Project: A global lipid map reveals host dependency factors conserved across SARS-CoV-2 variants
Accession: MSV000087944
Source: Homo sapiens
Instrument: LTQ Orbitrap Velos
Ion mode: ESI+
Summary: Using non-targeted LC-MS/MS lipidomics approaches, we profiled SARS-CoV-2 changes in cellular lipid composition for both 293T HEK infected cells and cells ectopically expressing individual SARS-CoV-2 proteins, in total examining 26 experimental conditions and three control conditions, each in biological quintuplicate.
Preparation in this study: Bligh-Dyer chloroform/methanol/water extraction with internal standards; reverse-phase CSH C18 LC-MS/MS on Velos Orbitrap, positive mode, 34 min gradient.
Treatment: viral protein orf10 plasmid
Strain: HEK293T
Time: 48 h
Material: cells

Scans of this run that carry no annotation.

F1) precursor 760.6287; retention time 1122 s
760.6319   20
701.5565   332
577.5639   776
537.5714   23
186.0780   83
185.0772   214
184.0975   22
184.0736   1000
146.9821   115

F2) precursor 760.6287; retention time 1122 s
702.1431   995
701.5046   1000
577.5814   54
185.0505   46
184.0403   221

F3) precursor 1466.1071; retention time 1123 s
1407.0052   65
916.6366   48
915.7067   36
748.6083   80
747.5949   171
746.5634   101
734.5664   559
733.5705   1000
732.5790   731
731.3203   22

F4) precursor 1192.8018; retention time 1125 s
1119.6825   754
1118.8956   396
1117.8256   288
1101.8196   394
1063.7688   477
1063.0465   428
1045.6990   566
1007.3604   1000
989.6835   413
897.6077   298

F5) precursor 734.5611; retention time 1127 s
482.4134   51
350.3081   23
186.0622   143
185.0953   305
184.0624   1000

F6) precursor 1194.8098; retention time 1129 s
1121.7634   684
1121.0469   980
1103.7241   645
1065.5497   1000
1064.4933   894
1047.7858   823
1009.0228   836
897.3364   798
840.7631   882
731.4548   554

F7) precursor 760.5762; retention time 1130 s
701.6696   167
186.0685   73
185.0934   217
184.0687   1000

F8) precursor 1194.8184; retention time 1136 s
897.2834   368
841.1774   1000
785.4510   541
784.6387   646
731.4728   757
729.3504   678
728.6866   210
675.4397   542
619.3417   301
563.2997   226

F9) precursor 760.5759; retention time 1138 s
186.0778   101
185.0771   260
184.0735   1000

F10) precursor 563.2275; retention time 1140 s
457.1894   1000
415.1918   164
397.2020   348
379.1863   177
249.1309   386
231.1104   366
213.1102   172
201.0948   235
159.0777   205
149.0457   197

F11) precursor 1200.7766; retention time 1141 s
923.6797   191
922.6836   850
921.6757   1000
900.7074   116
899.7061   99

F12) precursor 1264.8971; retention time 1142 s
1022.3411   448
1021.7347   220
967.3893   1000
911.4340   757
910.8254   371
857.7144   211
855.0016   572
745.5330   250
731.4955   308
633.5026   221

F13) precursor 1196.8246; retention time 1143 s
733.4208   530
732.4214   575
677.3608   335
676.3562   607
675.3529   322
620.2967   534
565.2357   471
564.2321   1000
563.2288   569
219.1750   517

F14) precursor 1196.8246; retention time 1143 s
898.5333   534
842.4241   924
841.4888   748
787.3077   582
786.2801   1000
785.2192   702
732.4763   789
731.3918   636
730.2955   887
729.2879   678

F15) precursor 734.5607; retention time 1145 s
478.0520   42
186.1021   126
185.0364   303
184.0485   1000

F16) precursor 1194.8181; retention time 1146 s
897.2789   407
841.1403   1000
839.7087   171
785.2698   777
784.5706   217
731.4324   701
729.1339   742
675.3839   496
619.3652   281
563.2310   193

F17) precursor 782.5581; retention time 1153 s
782.5592   359
723.4856   499
722.4827   525
599.4933   594
598.4899   815
597.4868   166
577.5112   186
576.5078   283
184.0737   268
146.9821   1000

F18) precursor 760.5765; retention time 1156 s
186.0781   86
185.0774   222
184.0738   1000

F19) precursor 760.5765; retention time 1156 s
701.6985   39
506.4244   28
478.3765   38
186.1024   115
185.0659   271
184.0399   1000

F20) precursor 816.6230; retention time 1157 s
735.3774   48
711.9827   43
675.5472   78
631.5680   495
533.3518   51
293.2863   68
265.2550   42
184.0738   1000
149.1337   43
95.0859   50

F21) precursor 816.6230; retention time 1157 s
758.5653   237
757.4851   62
756.5757   39
675.5804   108
632.2134   20
631.5601   1000
184.0667   38

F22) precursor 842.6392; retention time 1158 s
810.3879   61
760.4867   641
755.1370   61
753.4269   63
626.2354   86
419.3032   66
219.1751   228
208.1092   69
184.0736   1000
146.9823   70

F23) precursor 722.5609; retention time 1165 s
722.5577   72
186.0782   111
185.0773   262
184.0737   1000

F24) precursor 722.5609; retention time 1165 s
705.4540   47
598.4835   119
186.0196   127
185.0067   299
184.0373   1000

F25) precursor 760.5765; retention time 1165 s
186.0779   91
185.0772   243
184.0737   1000

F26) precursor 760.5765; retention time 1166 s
701.6702   92
700.6370   27
478.3606   21
186.1539   85
185.0827   244
184.0927   1000

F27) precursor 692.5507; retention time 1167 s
692.5541   103
186.0781   118
185.0772   250
184.0737   1000

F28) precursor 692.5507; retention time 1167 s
551.6178   31
452.4402   38
451.3455   34
186.0751   122
185.0878   259
184.0529   1000

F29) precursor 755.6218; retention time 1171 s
696.4370   104
695.4687   61
572.4750   31
186.0412   73
185.0011   214
183.9819   1000

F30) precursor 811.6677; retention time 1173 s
794.5045   41
753.6887   1000
752.6889   117
725.6578   32
714.6947   79
627.6639   41
605.6509   44
529.3860   49
185.1270   34
184.0751   54

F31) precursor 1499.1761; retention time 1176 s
1440.1956   52
936.7852   55
929.7229   66
767.6483   133
766.9976   25
760.5673   129
753.6599   855
752.9695   171
747.6710   28
746.5655   1000

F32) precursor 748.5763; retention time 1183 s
385.2750   20
186.0783   102
185.0775   263
184.0739   1000

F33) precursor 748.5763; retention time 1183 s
730.6046   141
624.6353   62
385.3387   352
364.3257   678
266.2848   30
186.0830   149
185.0947   297
184.0849   1000

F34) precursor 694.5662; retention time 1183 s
186.0782   119
185.0773   283
184.0737   1000

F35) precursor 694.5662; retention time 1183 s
186.0473   139
185.0168   295
184.0286   1000

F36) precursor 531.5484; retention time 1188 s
465.2403   23
289.3239   174
271.3131   1000
259.3122   108
255.0080   24
215.0911   21
142.1040   22
126.0894   20
121.9164   20
105.0001   49

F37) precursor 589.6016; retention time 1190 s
533.5485   29
532.5974   157
531.4440   1000
515.3514   225
513.4734   422
500.9316   104
265.3091   292
251.2578   203
207.2591   76
135.0408   39

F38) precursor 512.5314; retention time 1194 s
512.5326   241
494.5230   43
289.3226   77
288.3174   240
271.3138   48
270.3069   1000
258.3066   77
242.2491   46

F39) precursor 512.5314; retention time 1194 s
496.5625   56
481.5013   79
308.1389   48
306.3347   27
288.3557   1000
284.2672   47
256.2338   26
242.3008   730
135.0601   51
127.1477   44

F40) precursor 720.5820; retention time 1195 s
186.0780   110
185.0773   269
184.0737   1000

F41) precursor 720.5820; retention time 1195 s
677.5500   29
186.0669   147
185.0597   295
184.0543   1000

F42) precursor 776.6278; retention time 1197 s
758.5245   302
733.5322   55
717.5295   143
635.5220   115
392.2957   485
391.2895   1000
390.2847   654
387.2807   247
386.2769   395
385.2747   213

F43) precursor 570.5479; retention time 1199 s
496.4799   122
328.1772   150
272.2965   1000
271.3055   46
254.2546   174
225.1768   480
149.0990   60
137.1513   47
135.1058   83
123.1458   56

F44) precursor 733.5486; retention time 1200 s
733.5498   48
690.5071   177
592.5302   785
570.5483   800
448.2822   72
401.2071   37
184.0735   119
164.0086   1000
145.9981   55
120.9663   542

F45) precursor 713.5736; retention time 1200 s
572.6094   1000
571.6655   162
570.5860   104

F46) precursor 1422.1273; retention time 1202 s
1363.0370   169
887.5979   292
732.6929   94
718.6378   1000
716.7115   64
711.6999   116
705.5668   98
704.6219   533
703.4953   63
570.8788   64

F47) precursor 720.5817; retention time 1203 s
186.0780   120
185.0772   281
184.0975   22
184.0737   1000

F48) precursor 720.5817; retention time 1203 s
186.0329   147
185.0315   302
184.0275   1000

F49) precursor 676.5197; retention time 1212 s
535.5059   55
366.2675   94
365.2652   139
364.2618   90
313.2650   629
312.2622   1000
311.2589   643
267.2874   60
266.2855   53
124.9378   45

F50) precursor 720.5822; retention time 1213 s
186.0781   102
185.0773   259
184.0737   1000
167.9802   22

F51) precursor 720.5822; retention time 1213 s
677.6475   23
186.0540   115
185.0475   293
184.0169   1000

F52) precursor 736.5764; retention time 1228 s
186.0780   107
185.0773   266
184.0737   1000

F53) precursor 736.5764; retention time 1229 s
186.0763   130
185.0607   250
184.0559   1000

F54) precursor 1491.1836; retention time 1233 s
944.6829   1000
943.6550   937
942.4098   59
775.5558   81
774.5909   109
761.6296   600
760.6375   846
745.6052   49
732.5878   577
731.5734   532

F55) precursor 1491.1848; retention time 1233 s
944.4758   33
943.6985   1000
942.5875   103
884.5934   29
774.6419   118
761.6463   33
760.6321   962
745.7062   31
731.6703   646
730.6508   86

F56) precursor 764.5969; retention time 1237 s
188.0831   20
187.0815   107
186.0780   479
185.0772   479
184.0941   21
184.0736   1000

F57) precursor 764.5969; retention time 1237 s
187.1630   96
186.0726   405
185.0797   479
184.0788   1000

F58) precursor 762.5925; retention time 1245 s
186.0779   101
185.0772   240
184.0736   1000

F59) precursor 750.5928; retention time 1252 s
626.5208   50
604.5395   58
186.0783   90
185.0774   251
184.0738   1000
146.9822   225

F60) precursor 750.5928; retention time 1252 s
707.5708   26
627.2411   33
626.5381   1000
625.6144   140
604.5850   48
392.2971   48
186.0120   43
184.9919   121
184.0403   490
